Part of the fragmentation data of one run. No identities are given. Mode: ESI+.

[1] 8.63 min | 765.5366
115.1153:9 115.1516:3 117.0888:7 141.1294:3 159.1347:3 173.1544:19 175.1308:8 228.1205:4 231.1952:5 233.1754:11 301.2765:3 465.3366:4 680.4372:3 761.5642:3 762.5631:7 763.4108:3 763.5914:3 765.5432:100

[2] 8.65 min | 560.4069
115.0787:56 115.1137:38 117.0922:100 145.0887:43 159.1390:30 173.1566:68 174.1434:54 175.1340:76 189.1532:30 200.9717:36 217.1994:41 233.1817:44 234.1743:41 241.1049:36 394.0344:46 465.3629:40 483.3586:30 494.4663:30

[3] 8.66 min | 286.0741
192.8756:16 224.2101:16 228.1207:100 240.2296:24 242.0281:9 284.2982:15 284.3337:26

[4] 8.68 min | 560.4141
115.0794:19 115.1106:100 116.1117:17 117.0922:100 167.0323:16 173.1555:41 175.1324:59 176.1375:19 189.9503:16 233.1732:54 273.2017:16 291.2185:27 301.1800:16 391.0273:26 407.2934:20 429.7819:17 434.9407:13 536.9474:13

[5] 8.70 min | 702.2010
84.0531:23 117.1069:24 223.0690:28 225.0483:54 275.2381:28 281.0504:49 297.0855:39 299.0681:33 355.0722:73 356.0770:42 357.0668:46 359.0311:35 371.0998:100 372.1013:26 429.0841:35 430.0911:37 445.1279:73 446.1217:30

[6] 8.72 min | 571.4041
81.0329:19 101.0958:21 115.1139:42 117.0937:23 173.1542:100 174.1190:15 174.1534:35 175.1320:31 214.1530:49 215.1408:25 228.1231:26 233.2056:17 243.1765:39 272.1909:17 289.2312:18 369.2561:19 429.2834:41 486.3527:21

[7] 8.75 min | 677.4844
81.0304:54 119.1023:76 199.0907:67 209.9755:65 228.1575:58 287.1471:58 288.1600:75 353.2477:58 415.2463:47 425.1722:56 444.8980:52 507.0493:55 519.2615:67 589.0316:48 639.4047:76 653.7539:88 675.4398:100 675.4820:54

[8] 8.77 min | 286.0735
173.1679:8 224.2010:12 228.1206:100 229.1293:25 230.8662:12 231.8592:11 249.2581:9 253.1884:11 258.2504:9 263.8854:9 276.2847:9 284.3231:24

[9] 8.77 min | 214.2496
172.0900:100 196.1311:86

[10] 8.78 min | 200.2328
182.9516:16 200.2351:100

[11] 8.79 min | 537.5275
147.1019:2 199.7982:2 258.2740:3 275.8676:2 281.2935:11 282.2788:96 283.2792:19 299.3043:19 300.3084:4 341.0237:2 348.3190:2 363.7829:2 405.8174:2 454.7985:2 466.7750:2 489.8171:3 535.6063:4 537.5352:100

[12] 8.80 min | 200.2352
174.0832:4 177.9527:11 181.1258:18 182.9607:25 200.2380:100

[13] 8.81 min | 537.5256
228.1239:3 281.2974:23 282.2788:100 283.2816:23 299.3065:23 300.3080:6 310.3090:4 471.7937:3

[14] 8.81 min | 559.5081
125.0342:94 223.8976:83 228.1185:51 288.0701:31 386.0515:99 392.7994:79 432.1229:74 441.2936:43 474.6861:44 476.8091:67 493.3361:52 504.4054:88 521.3640:88 523.3752:100 538.5013:52 540.5017:69 557.4254:70 557.5101:63

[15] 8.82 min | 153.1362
152.0353:26 152.0862:38 153.1374:100

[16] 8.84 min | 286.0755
172.1707:32 174.1698:38 180.9364:6 215.8958:21 228.1252:100 228.1547:40 229.1246:49 245.8874:14 256.1540:6 263.8953:21 284.2941:12 284.3286:78

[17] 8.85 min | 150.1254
91.0542:27 106.0639:21 119.0817:19 150.1268:100

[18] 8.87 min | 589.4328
101.0966:34 115.1129:100 117.0905:62 117.1164:28 173.1515:100 174.1646:23 175.1316:70 185.2004:21 228.1230:45 231.1950:58 260.9137:18 291.2238:33 321.1909:18 400.9490:26 438.2559:21 587.4383:21 587.5524:80 589.4348:48

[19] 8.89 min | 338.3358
95.1096:13 97.1038:10 114.0931:8 121.1045:8 128.1068:9 137.1383:10 139.1164:8 162.0914:9 236.0598:10 254.2551:7 273.1900:10 281.2043:11 303.3062:19 304.3146:10 319.9267:9 321.3149:15 322.3135:15 338.3409:100

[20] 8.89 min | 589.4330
115.0938:10 115.1131:73 117.0910:82 118.0942:14 173.1543:100 174.1594:12 174.1690:15 175.1338:82 175.1642:11 176.1376:11 188.1277:11 231.1947:24 233.1745:60 291.2167:16 292.2245:16 349.2634:12 407.2995:20 587.5498:25

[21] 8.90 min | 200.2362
114.9497:27 137.9730:29 138.9726:4 146.9438:5 156.9755:26 159.9488:19 200.2383:100

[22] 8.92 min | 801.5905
115.0748:23 116.1149:16 169.0800:15 235.1720:25 261.2204:100 272.2051:18 319.2620:59 320.2603:15 361.3418:18 368.2727:14 407.2964:15 474.3900:15 493.4098:17 551.4412:25 559.3852:15 634.4573:17 799.1330:16 799.1824:15

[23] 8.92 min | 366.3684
125.0979:20 125.1287:26 148.1205:32 206.1479:16 228.1170:51 229.1307:21 240.2021:22 286.0706:19 300.2068:6 331.3307:23 338.1058:22 341.0582:20 364.0765:19 366.3721:100

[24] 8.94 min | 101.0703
79.7231:3 101.0724:100

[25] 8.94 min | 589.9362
115.1126:20 116.1420:23 117.0907:100 173.1568:27 216.0865:21 228.1252:36 251.0348:26 303.1301:18 370.2474:21 407.2957:16 414.2694:17 422.9648:21 472.3312:18 551.4374:22 561.0126:18 587.4952:23 587.5432:70 588.4003:17

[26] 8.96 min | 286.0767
228.1195:100 229.0777:13 229.1023:13 238.0792:21 240.2275:27 241.0700:24 245.8975:24 263.8920:12 284.2975:55 284.3288:21 286.0766:16

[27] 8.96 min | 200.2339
82.9483:19 200.2379:100

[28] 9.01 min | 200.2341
100.8684:13 137.9586:58 141.9393:72 155.9763:73 172.1171:13 182.9591:100 186.8320:13

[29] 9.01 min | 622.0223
115.1134:14 151.0549:8 157.1236:14 159.1347:10 173.1517:21 195.0626:8 228.1042:12 228.1214:8 232.1950:8 252.1303:12 378.8795:9 415.9699:9 559.5103:9 580.5363:11 619.2366:9 619.4330:12 619.9477:8 622.0290:100

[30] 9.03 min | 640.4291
81.0336:44 115.1197:31 131.0696:35 131.1046:37 173.1510:68 185.0749:33 207.0954:29 228.1236:100 230.1266:33 260.1645:27 315.0809:30 356.1607:29 370.2532:42 449.1324:28 545.3701:30 604.3533:29 629.4579:29 637.9517:41

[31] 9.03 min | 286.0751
80.9485:13 151.0856:12 187.1170:14 226.1013:7 228.0792:10 228.1217:100 240.2378:21 261.8973:9 262.8930:7 284.2373:10 284.2898:5 284.3225:8

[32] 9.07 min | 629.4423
101.0980:8 102.1041:9 115.1119:36 117.0935:28 173.1564:100 175.1312:27 214.1571:19 228.1205:10 231.1952:24 233.1781:17 243.1736:29 291.2313:9 301.2152:17 307.2469:10 367.2683:9 371.2335:16 429.2869:16 544.4159:8

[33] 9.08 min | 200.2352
182.9664:100

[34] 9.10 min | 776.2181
223.0645:26 266.9980:30 281.0498:49 282.0531:17 286.0072:13 299.0611:20 300.0623:14 341.0195:36 355.0688:100 356.0669:30 359.0293:15 371.1005:53 372.1032:30 373.1059:20 429.0850:14 445.1121:24 446.1269:14 741.2018:14

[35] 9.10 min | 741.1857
149.0448:42 228.1184:25 239.0932:21 281.0520:70 283.0412:25 299.0616:98 300.0571:21 301.0553:23 326.9725:43 341.0163:53 355.0677:39 359.0271:47 415.0366:32 429.0936:48 430.0871:27 431.0871:32 503.1039:100 505.1062:39

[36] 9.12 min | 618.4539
81.0312:38 115.1103:53 117.0924:99 135.9231:25 173.1588:84 175.1325:100 176.1350:36 198.8634:30 233.1706:64 234.1711:63 248.9201:31 271.1634:25 291.2172:35 296.2986:28 314.9485:30 331.9026:26 413.9745:25 616.4376:32

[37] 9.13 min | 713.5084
101.0584:28 113.0617:23 132.1152:23 215.1655:27 228.1201:31 342.2220:26 371.2439:20 379.2795:23 385.1131:21 533.4626:19 544.4803:21 562.3740:22 564.3791:20 583.3950:19 604.0372:18 621.3950:20 711.1368:18 713.5042:100

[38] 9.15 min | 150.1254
133.0800:21 150.1285:100

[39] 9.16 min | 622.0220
101.0989:9 175.1282:6 228.1291:11 267.9352:9 270.0074:10 277.1784:8 286.1719:6 289.9728:7 353.2215:7 488.4772:6 491.4209:7 520.1706:8 541.0172:7 565.3998:6 578.9417:8 600.4302:6 619.4443:10 622.0290:100

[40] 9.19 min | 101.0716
89.5363:100

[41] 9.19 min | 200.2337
80.9534:100 141.9375:99 182.9572:70

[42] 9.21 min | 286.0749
80.9377:11 144.8656:3 194.8657:9 208.1795:14 217.8903:18 228.1236:100 233.9087:10 234.8969:6 243.8863:16 245.1109:11 260.1413:8 261.8989:11 262.8993:9 267.2838:9 284.3345:24

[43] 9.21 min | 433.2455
167.0066:13 178.0259:12 178.0913:9 228.1175:100 228.1498:10 229.1249:20 230.0901:10 260.9085:3 264.9051:7 267.1031:11 309.1519:10 313.1674:8 390.3163:7 399.3931:9 413.2710:9 424.1787:3 431.2988:8 431.3543:10

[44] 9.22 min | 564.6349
156.8080:9 228.1244:8 233.1545:13 280.1668:10 282.2803:10 298.3480:18 304.0737:8 310.3080:10 327.3192:8 328.0316:8 342.9753:10 357.2000:11 499.2467:23 520.9815:8 546.8854:11 561.5227:16 562.7853:8 564.6429:100

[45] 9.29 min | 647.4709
101.0778:24 115.0720:25 115.1122:100 117.0905:94 157.1223:43 173.1172:36 173.1514:65 175.1315:67 231.1902:24 233.1743:72 234.1805:17 273.2566:20 291.2009:20 542.0153:19 580.5394:21 619.4166:22 632.5146:20 639.4726:33

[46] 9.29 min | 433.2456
137.1205:10 227.2718:9 227.7580:7 228.1223:100 229.1224:35 230.1218:6 267.0245:9 327.0597:8 374.9815:11 390.9545:7 424.0991:3 430.3265:8 431.3886:7

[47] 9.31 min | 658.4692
99.0782:39 117.0899:92 159.1409:27 173.1511:100 174.1565:33 175.1353:28 185.1396:44 214.1579:48 217.1763:28 228.1208:29 232.2147:23 233.1710:71 255.1571:47 267.0800:24 272.1957:81 273.1988:25 313.2124:32 503.3664:26

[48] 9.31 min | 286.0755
80.9500:8 126.9642:11 194.8700:10 202.8659:7 215.8832:5 216.0586:9 228.1207:100 230.8648:5 232.8695:11 234.0047:2 240.2293:4 243.8671:10 245.0778:2 245.8831:7 284.3382:10

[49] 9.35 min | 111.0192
91.5051:28 91.5406:5 99.5138:100 100.5120:28

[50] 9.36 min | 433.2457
138.0593:10 166.9891:10 179.1391:14 181.1055:12 226.7935:7 228.1182:100 255.0129:3 256.0832:12 355.7506:3 356.1845:10 385.3183:15 411.0872:14 430.3290:5 431.3054:12

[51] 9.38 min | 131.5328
90.8783:17 111.0204:74 111.1349:15 112.0180:100 116.9775:35 127.8481:9

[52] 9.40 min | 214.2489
109.0966:33 133.9362:44 149.9477:100 172.0921:86 174.9598:82 182.9514:44 188.2280:18

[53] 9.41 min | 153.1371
124.0958:24 153.1382:100

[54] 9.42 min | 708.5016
137.1064:15 233.1739:13 327.0795:13 383.1404:37 384.1477:13 439.1969:72 440.2039:24 495.2686:84 496.2717:39 551.3279:61 552.3350:22 607.3937:42 608.4054:28 663.4529:100 664.4581:35 665.4498:13 669.4677:20 705.5063:14

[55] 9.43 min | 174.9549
120.9126:7 133.9313:100 134.0742:19 135.9226:12 151.9443:15 174.9537:16

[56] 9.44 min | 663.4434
251.0518:7 327.0767:48 331.1609:5 368.1043:5 383.1391:44 439.2033:47 440.1943:11 495.2668:100 496.2736:27 497.2751:6 551.3281:64 552.3307:22 583.3639:5 607.3857:50 607.4378:6 607.4911:5 608.3942:26 647.6317:7

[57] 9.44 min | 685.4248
115.1109:7 117.0934:8 173.1538:37 175.1333:7 228.1239:3 231.1913:11 232.1864:3 233.1757:4 268.2848:3 272.1955:3 371.2359:5 393.2343:4 427.2997:3 561.4033:6 664.4543:4 672.3469:3 683.4448:3 685.4338:100

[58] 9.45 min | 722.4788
251.0485:9 252.0491:4 327.0890:11 383.1410:26 439.2005:40 440.2082:10 495.2666:42 496.2712:18 551.3270:50 552.3324:27 588.8538:4 607.3910:34 608.3994:14 663.4518:100 664.4564:48 665.4678:6 685.4359:29 720.4865:5

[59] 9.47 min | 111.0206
92.9042:67 100.5122:100 108.5203:59 109.5121:65

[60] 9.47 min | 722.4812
115.0676:11 246.9475:10 383.1377:14 439.2013:89 440.2012:19 495.2619:40 496.2730:22 514.3789:9 551.3171:51 552.3569:11 553.3267:10 607.3807:26 608.4108:11 663.4504:100 664.4485:82 665.4660:18 685.4131:12 685.4554:9

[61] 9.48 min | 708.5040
97.1046:18 117.0954:33 149.0160:15 173.1584:34 213.1114:19 233.1801:17 289.2350:16 365.1409:15 383.1387:17 439.1960:45 453.3062:17 495.2581:54 551.3193:44 607.3882:26 663.4530:93 664.4600:33 706.9576:15 708.5093:100

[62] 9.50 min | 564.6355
141.1654:10 159.1488:17 228.1193:23 229.1225:8 260.1450:15 273.0596:11 282.2858:14 283.2836:12 306.0325:8 310.3154:10 320.0046:11 326.3797:9 327.3338:10 337.1234:12 345.0285:17 429.9649:12 524.2970:12 564.6322:100

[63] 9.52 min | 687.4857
81.0356:30 115.1119:61 117.0925:32 173.1542:100 183.1067:16 214.1497:26 231.1887:33 243.1700:39 301.7159:21 347.2840:35 365.9067:17 369.2769:16 388.2809:17 429.2866:19 445.3279:15 505.3286:17 684.6412:16 685.4620:30

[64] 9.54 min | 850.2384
223.0641:14 266.9940:20 281.0485:35 299.0637:22 300.0626:16 341.0133:15 355.0701:86 356.0692:25 357.0646:17 371.0991:100 372.1000:20 373.0995:15 429.0886:21 445.1170:50 446.1210:17 447.1133:14 519.1307:14 850.2441:17

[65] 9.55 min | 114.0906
97.0648:13 114.0917:100

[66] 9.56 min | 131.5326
78.9975:26 90.9037:14 103.9558:14 104.9567:13 111.0204:100 122.9715:21

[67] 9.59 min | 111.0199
90.5088:100 99.5106:39 101.1695:11 111.0161:7

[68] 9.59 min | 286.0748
80.9335:14 124.0866:17 156.9804:14 189.1329:17 202.8649:19 204.8561:14 217.8949:11 218.1447:13 226.1031:14 228.1210:100 240.8810:11 242.1678:14 243.8834:73 245.9965:13 262.8954:21 263.8962:16 284.2961:13 284.3289:27

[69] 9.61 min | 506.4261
82.9404:24 82.9871:31 85.1038:26 103.0086:38 113.1318:29 183.2118:100 190.0114:25 298.0341:29 299.8087:26 301.0749:24 316.7829:27 339.1031:29 374.9884:27 381.1943:30 429.0917:29 447.4002:55 469.1838:33 473.1902:27

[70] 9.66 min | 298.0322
173.0291:34 188.0118:52 188.9950:100 204.0186:51 213.9479:49 214.0381:41 232.0462:55 244.0536:43 251.1567:44 254.2816:34 256.0386:46 260.0490:48 265.0234:37 268.1021:39 280.0664:31 281.0774:55 282.0592:50 296.0298:62

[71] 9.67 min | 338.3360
107.9650:12 157.9879:100 161.9138:46 170.1994:17 171.1165:80 191.0979:68 200.0229:51 201.1060:71 221.9845:85 236.1416:81 241.0418:17 260.0411:47 282.0406:52 298.0349:76 300.0385:92 317.1442:16 321.3106:72 322.3160:44

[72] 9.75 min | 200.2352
114.9536:4 128.9308:13 177.9845:12 178.9596:8 183.0692:16 200.2382:100

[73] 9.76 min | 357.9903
131.9948:17 222.0256:13 228.1208:100 229.1249:15 232.0572:18 235.8677:11 241.9764:16 252.0466:14 253.8712:12 260.1439:13 263.2262:11 298.0362:9 299.0325:16 300.0307:10 316.9930:11 321.9800:13 322.0089:17 356.3300:14

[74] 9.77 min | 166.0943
108.0661:15 124.0858:69 124.1010:26 149.0659:16 166.0973:100

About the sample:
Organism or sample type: Homo sapiens
MS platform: maXis
Study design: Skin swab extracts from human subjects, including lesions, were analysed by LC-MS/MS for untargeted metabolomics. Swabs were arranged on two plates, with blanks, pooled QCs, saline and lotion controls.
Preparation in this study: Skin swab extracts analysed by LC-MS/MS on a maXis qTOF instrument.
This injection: material: skin swab extract
Data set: skin swabs
